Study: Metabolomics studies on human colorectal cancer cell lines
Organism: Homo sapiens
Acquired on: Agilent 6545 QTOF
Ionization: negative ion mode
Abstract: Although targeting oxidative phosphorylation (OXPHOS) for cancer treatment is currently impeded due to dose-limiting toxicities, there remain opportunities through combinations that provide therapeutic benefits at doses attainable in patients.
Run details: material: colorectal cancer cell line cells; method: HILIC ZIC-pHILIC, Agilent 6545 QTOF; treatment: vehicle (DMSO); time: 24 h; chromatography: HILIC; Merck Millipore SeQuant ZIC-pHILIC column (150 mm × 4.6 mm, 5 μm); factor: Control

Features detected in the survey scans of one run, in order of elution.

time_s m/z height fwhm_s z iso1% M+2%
1077 234.923 3.7e3 24 - - -
1077 352.097 3.6e3 7 - - -
1077 116.962 2.0e3 22 - - -
1077 228.949 5.9e3 97 - - -
1077 560.900 3.9e3 11 - - -
1078 74.025 6.8e3 20 - - -
1078 506.831 3.3e3 41 - - -
1078 612.794 3.0e3 36 - - -
1079 162.960 3.4e3 79 - - -
1079 74.036 4.0e3 18 - - -
1081 334.916 5.2e3 88 - - -
1081 241.964 2.2e3 34 - - -
1082 440.861 5.7e3 45 - - -
1082 189.013 3.4e3 22 - - -
1082 188.017 2.7e3 23 - - -
1082 126.031 2.1e3 21 - - -
1082 188.956 8.3e3 91 - - -
1082 231.059 2.9e3 17 - - -
1082 189.030 2.9e3 20 - - -
1082 337.931 2.7e3 5 - - -
1084 824.721 2.2e3 36 - - -
1084 234.926 3.4e3 4 - - -
1084 278.000 2.3e3 20 - - -
1084 257.924 2.1e3 7 - - -
1086 174.971 3.6e3 8 - - -
1086 126.017 3.2e3 24 - - -
1087 294.923 5.8e3 33 - - -
1087 234.922 3.0e3 15 - - -
1087 546.822 2.6e3 49 - - -
1088 352.097 2.9e3 7 - - -
1088 292.911 2.4e3 13 - - -
1089 220.936 2.0e3 32 - - -
1091 82.976 2.4e3 9 - - -
1092 238.979 2.4e3 5 - - -
1092 242.979 2.1e3 14 - - -
1093 281.002 2.3e3 34 - - -
1094 306.097 2.8e3 60 - - -
1094 257.924 1.9e3 7 - - -
1097 352.861 2.7e3 32 - - -
1098 560.898 3.6e3 13 - - -
1098 156.958 3.0e3 4 - - -
1098 101.037 2.2e3 18 - - -
1100 120.053 4.7e3 55 - - -
1100 101.025 4.0e3 21 - - -
1102 145.014 3.1e3 18 - - -
1105 237.143 3.2e3 21 - - -
1105 78.959 9.3e3 22 - - -
1107 156.960 2.3e3 5 - - -
1107 507.017 2.3e3 5 - - -
1107 440.883 2.2e3 4 - - -
1107 156.946 4.0e3 15 - - -
1107 549.951 4.0e3 20 1 29 -
1107 400.890 3.2e3 16 - - -
1107 394.997 2.6e3 7 - - -
1109 444.996 2.1e3 17 - - -
1110 571.931 3.4e3 17 - - -
1111 527.969 7.6e3 19 1 21 -
1111 333.080 2.5e3 18 - - -
1112 134.061 2.4e3 20 - - -
1112 257.926 2.4e3 6 - - -
1114 352.097 2.6e3 31 - - -
1117 333.058 4.3e3 18 1 23 -
1117 238.997 1.9e3 4 - - -
1119 120.053 4.4e3 9 - - -
1120 116.007 6.0e3 20 - - -
1120 100.986 3.6e3 93 - - -
1120 234.940 2.0e3 9 - - -
1123 1054.011 3.2e3 17 - - -
1123 237.006 2.3e3 19 - - -
1123 281.002 2.0e3 17 - - -
1123 294.923 4.7e3 7 - - -
1123 174.971 4.6e3 4 - - -
1123 87.009 2.7e3 24 - - -
1123 337.926 2.6e3 18 - - -
1123 72.994 2.5e3 22 - - -
1124 163.025 4.7e3 18 - - -
1124 163.041 2.2e3 19 - - -
1124 562.898 2.0e3 5 - - -
1125 154.995 4.3e3 25 - - -
1125 236.987 4.2e3 20 - - -
1125 100.999 2.0e3 49 - - -
1128 402.994 3.0e3 19 - - -
1128 155.013 2.1e3 11 - - -
1129 440.862 3.6e3 47 - - -
1130 417.095 2.8e3 7 - - -
1130 100.934 3.3e3 57 - - -
1131 103.004 2.4e3 60 - - -
1131 281.001 2.3e3 8 - - -
1131 566.048 1.9e3 17 - - -
1132 234.926 3.5e3 11 - - -
1132 238.995 1.9e3 5 - - -
1132 331.000 2.2e3 13 - - -
1134 257.925 2.9e3 14 - - -
1134 231.004 2.3e3 143 - - -
1134 609.009 2.1e3 20 - - -
1134 494.994 1.9e3 4 - - -
1135 241.011 2.2e3 19 - - -
1136 193.035 3.1e3 30 - - -
1136 127.026 2.1e3 15 - - -
1136 239.158 2.0e3 29 - - -
1136 444.995 2.4e3 11 - - -
1136 111.017 2.2e3 5 - - -
1136 131.007 2.1e3 87 - - -
1137 156.959 3.3e3 5 - - -
1137 400.890 2.9e3 18 - - -
1137 259.920 1.9e3 18 - - -
1138 138.943 2.5e3 9 - - -
1138 310.922 2.1e3 5 - - -
1140 587.029 3.0e3 21 - - -
1140 562.897 1.9e3 14 - - -
1142 560.899 3.3e3 5 - - -
1142 391.909 1.9e3 11 - - -
1143 417.095 3.5e3 5 1 35 -
1144 156.948 6.1e3 10 - - -
1144 257.924 2.6e3 7 - - -
1145 199.954 2.2e3 131 - - -
1146 120.053 4.3e3 24 - - -
1146 197.975 2.2e3 146 - - -
1146 370.868 2.1e3 45 - - -
1146 352.097 3.9e3 17 - - -
1146 78.978 3.0e3 13 - - -
1146 247.444 2.1e3 6 - - -
1147 238.996 2.1e3 30 - - -
1148 418.075 2.3e3 66 - - -
1148 336.898 4.1e3 127 - - -
1148 234.940 3.1e3 7 - - -
1148 111.001 2.1e3 44 - - -
1149 828.988 2.6e3 158 - - -
1149 128.035 2.2e3 59 - - -
1150 194.939 2.9e3 120 - - -
1150 294.923 4.0e3 4 - - -
1150 281.003 2.1e3 41 - - -
1151 430.971 2.0e3 79 - - -
1152 292.911 5.0e3 58 - - -
1152 115.921 4.6e3 108 - - -
1153 257.930 2.9e3 11 - - -
1153 394.997 2.6e3 62 - - -
1153 603.985 2.6e3 18 - - -
1154 241.965 2.6e3 80 - - -
1156 233.942 4.4e3 57 - - -
1157 257.925 3.1e3 8 - - -
1157 336.919 2.6e3 49 - - -
1157 239.157 2.2e3 9 - - -
1157 259.041 2.5e3 20 - - -
1158 302.928 2.7e3 42 - - -
1159 440.131 2.8e3 20 - - -
1159 255.233 2.3e3 151 - - -
1159 350.892 1.9e3 9 - - -
1159 337.926 3.1e3 38 - - -
1160 310.901 6.4e3 59 - - -
1161 350.869 3.0e3 62 - - -
1161 306.096 2.2e3 11 - - -
1161 173.974 8.0e3 72 - - -
1161 233.924 7.5e3 66 - - -
1161 313.930 5.5e3 51 - - -
1161 259.022 4.8e3 22 - - -
1162 425.080 3.4e3 18 - - -
1163 174.971 7.0e3 7 - - -
1163 560.900 3.6e3 15 - - -
1163 258.940 5.2e3 138 - - -
1163 435.083 2.5e3 80 - - -
1165 120.053 4.6e3 17 - - -
1165 391.907 2.5e3 43 - - -
1165 190.031 2.5e3 73 - - -
1166 293.890 2.5e3 51 - - -
1167 234.924 6.1e3 68 - - -
1167 306.096 2.3e3 11 - - -
1167 744.083 2.0e3 16 - - -
1167 238.978 4.2e3 51 - - -
1168 294.902 3.8e3 12 - - -
1168 77.981 3.4e3 177 - - -
1169 234.022 2.7e3 71 - - -
1169 416.840 2.4e3 72 - - -
1169 371.538 2.6e3 13 - - -
1170 155.962 5.2e3 68 - - -
1170 194.906 2.9e3 39 - - -
1170 137.937 2.9e3 64 - - -
1170 239.158 2.3e3 18 - - -
1172 257.929 2.6e3 7 - - -
1172 196.903 2.1e3 61 - - -
1173 156.946 7.2e3 68 - - -
1173 87.021 4.9e3 24 - - -
1173 214.914 3.5e3 50 - - -
1173 132.030 2.9e3 22 - - -
1173 221.030 2.8e3 23 - - -
1173 293.175 2.4e3 63 - - -
1173 233.019 2.1e3 66 - - -
1174 130.993 3.9e3 90 - - -
1174 146.025 3.4e3 49 - - -
1174 234.939 2.8e3 9 - - -
1175 310.876 3.8e3 51 - - -
1176 125.038 2.2e3 24 - - -
1176 205.069 2.1e3 24 - - -
1176 125.024 3.8e3 24 - - -
1176 128.035 2.0e3 57 - - -
1177 244.905 3.9e3 37 - - -
1177 117.019 3.1e3 20 - - -
1177 138.956 2.8e3 5 - - -
1177 239.160 2.1e3 8 - - -
1178 239.022 4.4e3 24 - - -
1178 99.009 4.2e3 26 - - -
1178 239.041 2.4e3 25 - - -
1179 221.012 5.6e3 22 - - -
1179 283.029 2.4e3 20 - - -
1179 115.934 2.4e3 121 - - -
1179 99.021 2.2e3 22 - - -
1180 359.118 7.0e3 16 - - -
1180 611.144 5.7e3 19 1 29 -
1180 234.004 3.9e3 64 - - -
1180 417.095 3.7e3 7 - - -
1180 359.140 3.7e3 19 - - -
1180 201.038 3.4e3 24 - - -
1180 242.051 2.2e3 22 - - -
1181 87.009 8.9e3 24 - - -
1181 444.972 4.2e3 139 - - -
1181 444.996 2.4e3 8 - - -
1181 188.998 2.2e3 45 - - -
1181 127.026 2.0e3 135 - - -
1182 61.999 5.6e3 32 - - -
1182 188.955 2.3e3 14 - - -
1182 161.061 8.6e3 24 1 13 -
1182 181.061 5.9e3 22 - - -
1182 181.077 2.9e3 22 - - -
1183 560.899 3.3e3 20 - - -
1184 205.052 4.1e3 26 - - -
1184 306.095 2.2e3 11 - - -
1184 141.019 2.5e3 23 - - -
1185 302.927 2.4e3 26 - - -
1186 260.917 1.9e3 25 - - -
1187 78.978 3.3e3 14 - - -
1188 120.053 4.1e3 11 - - -
1188 204.913 6.5e3 51 - - -
1188 366.843 2.5e3 37 - - -
1188 257.943 2.2e3 9 - - -
1189 352.097 2.8e3 22 - - -
1189 245.917 2.0e3 24 - - -
1190 204.930 3.5e3 48 - - -
1192 237.143 3.8e3 83 - - -
1192 258.940 3.6e3 7 - - -
1192 326.851 3.6e3 37 - - -
1192 326.873 2.3e3 29 - - -
1194 394.997 2.4e3 35 - - -
1194 353.078 2.0e3 26 - - -
1195 257.924 3.1e3 26 - - -
1196 120.053 4.0e3 7 - - -
1196 603.985 2.2e3 7 - - -
1196 342.845 2.1e3 9 - - -
1196 260.879 5.0e3 36 - - -
1196 435.082 2.1e3 41 - - -
1196 239.158 2.0e3 45 - - -
1197 417.094 2.8e3 8 - - -
1197 337.926 2.3e3 14 - - -
1197 231.004 2.2e3 73 - - -
1198 258.940 4.0e3 74 - - -
1198 560.898 2.9e3 15 - - -
1198 281.002 2.0e3 21 - - -
1199 242.979 2.3e3 129 - - -
1200 382.817 2.7e3 29 - - -
1200 111.001 2.1e3 40 - - -
1200 448.788 2.1e3 24 - - -
1201 482.984 2.0e3 20 - - -
1201 482.960 4.2e3 20 - - -
1203 78.978 3.0e3 14 - - -
1203 144.975 3.4e3 23 - - -
1203 234.924 2.2e3 11 - - -
1204 342.846 2.4e3 10 - - -
1205 342.825 4.6e3 41 - - -
1205 398.791 3.6e3 114 - - -
1205 464.762 2.6e3 37 - - -
1205 603.986 2.1e3 7 - - -
1208 155.962 2.3e3 13 - - -
1211 337.926 2.3e3 11 - - -
1215 338.988 1.9e3 22 - - -
1217 281.002 2.3e3 25 - - -
1219 342.845 2.2e3 7 - - -
1219 210.913 2.0e3 26 - - -
1222 154.077 5.1e3 163 - - -
1222 138.956 4.2e3 125 - - -
1222 480.736 3.5e3 97 - - -
1223 237.143 3.5e3 40 - - -
1223 560.899 2.9e3 49 - - -
1224 138.942 8.9e3 135 - - -
1224 276.853 6.6e3 103 - - -
1225 257.929 2.0e3 7 - - -
1225 458.754 2.0e3 37 - - -
1225 603.986 2.0e3 9 - - -
1226 352.098 2.2e3 30 - - -
1228 358.798 6.7e3 93 - - -
1228 474.728 2.5e3 47 - - -
1228 360.797 2.5e3 80 - - -
1228 376.770 2.5e3 56 - - -
1228 414.765 4.6e3 79 - - -
1228 276.873 3.6e3 78 - - -
1228 236.908 2.3e3 5 - - -
1228 416.763 2.2e3 39 - - -
1230 496.709 3.8e3 65 - - -
1230 292.847 3.4e3 69 - - -
1231 358.821 3.5e3 86 - - -
1231 337.925 2.3e3 28 - - -
1232 72.970 7.3e3 72 - - -
1232 72.981 3.5e3 83 - - -
1232 414.788 2.3e3 89 - - -
1232 596.666 2.0e3 56 - - -
1232 430.738 2.8e3 50 - - -
1233 292.827 5.8e3 69 - - -
1235 220.905 5.2e3 126 - - -
1235 129.019 5.0e3 22 - - -
1235 162.949 2.1e3 87 - - -
1236 85.030 5.9e3 19 - - -
1236 512.683 2.3e3 59 - - -
1236 129.034 2.2e3 24 - - -
1236 581.957 2.0e3 132 - - -
1238 174.956 2.9e3 46 - - -
1239 236.879 7.2e3 74 - - -
1239 498.707 2.1e3 70 - - -
1240 188.998 2.2e3 14 - - -
1240 173.008 3.3e3 23 - - -
1240 496.736 2.2e3 19 - - -
1241 238.859 3.9e3 56 - - -
1242 85.041 2.8e3 20 - - -
1243 120.053 3.9e3 15 - - -
1244 111.009 8.1e3 23 - - -
1244 87.009 3.8e3 23 - - -
1245 336.817 2.8e3 74 - - -
1246 192.024 3.4e3 22 - - -
1247 374.772 5.2e3 64 - - -
1247 339.903 2.6e3 98 - - -
1247 281.003 2.1e3 31 - - -
1249 374.795 3.5e3 34 - - -
1249 111.021 3.7e3 18 - - -
1251 294.825 2.6e3 37 - - -
1251 512.687 2.3e3 9 - - -
1251 96.960 8.5e3 23 - - -
1253 236.907 2.0e3 7 - - -
1254 134.916 2.2e3 25 - - -
1255 1047.903 3.0e3 357 - - -
1255 238.878 2.1e3 57 - - -
1256 231.005 2.0e3 16 - - -
1256 156.914 2.0e3 55 - - -
1257 255.232 2.6e3 180 - - -
1259 78.971 2.2e3 5 - - -
1260 294.825 2.0e3 20 - - -
1261 197.975 2.1e3 26 - - -
1262 116.973 6.7e3 87 - - -
1262 337.926 2.1e3 28 - - -
1263 352.097 2.1e3 10 - - -
1263 302.928 1.9e3 23 - - -
1265 78.978 2.3e3 10 - - -
1267 100.999 2.1e3 63 - - -
1267 342.847 2.0e3 13 - - -
1267 118.958 2.0e3 34 - - -
1268 444.996 1.9e3 30 - - -
1270 603.985 2.3e3 15 - - -
1270 496.737 2.1e3 9 - - -
1271 199.954 2.0e3 57 - - -
1272 560.900 2.5e3 8 - - -
1273 257.925 2.0e3 15 - - -
1275 120.053 4.4e3 31 - - -
1277 331.000 2.0e3 11 - - -
1278 417.095 2.2e3 11 - - -
1279 496.711 2.4e3 14 - - -
1280 169.098 2.3e3 11 - - -
1280 464.761 2.1e3 41 - - -
1284 174.971 2.3e3 30 - - -
1284 257.929 1.9e3 6 - - -
1285 222.885 2.5e3 73 - - -
1285 204.929 2.1e3 5 - - -
1287 156.945 3.2e3 24 - - -
1288 231.005 2.1e3 48 - - -
1289 281.002 2.3e3 79 - - -
1290 352.097 3.0e3 20 - - -
1290 96.990 3.8e3 7 - - -
1290 276.873 2.9e3 16 - - -
1293 560.899 2.4e3 47 - - -
1295 344.978 2.6e3 38 - - -
1295 394.997 2.1e3 39 - - -
1295 342.845 2.1e3 7 - - -
1298 78.978 2.8e3 35 - - -
1299 156.944 3.9e3 9 - - -
1299 156.959 2.3e3 6 - - -
1301 603.986 2.2e3 7 - - -
1301 444.996 2.0e3 14 - - -
1303 342.826 3.2e3 18 - - -
1303 257.930 2.2e3 16 - - -
1304 260.879 3.7e3 66 - - -
1305 144.991 2.7e3 81 - - -
1306 417.095 3.5e3 19 - - -
1306 239.158 2.1e3 64 - - -
1308 616.983 2.1e3 12 - - -
1309 579.026 8.1e3 20 1 22 -
1309 283.263 2.3e3 15 - - -
1309 339.902 2.0e3 80 - - -
1310 828.989 2.9e3 570 - - -
1310 188.038 2.5e3 7 - - -
1310 154.037 2.4e3 55 - - -
1311 155.963 3.8e3 19 - - -
1311 257.924 2.1e3 18 - - -
1311 337.927 2.0e3 15 - - -
1311 352.097 3.7e3 18 - - -
1311 382.817 2.4e3 49 - - -
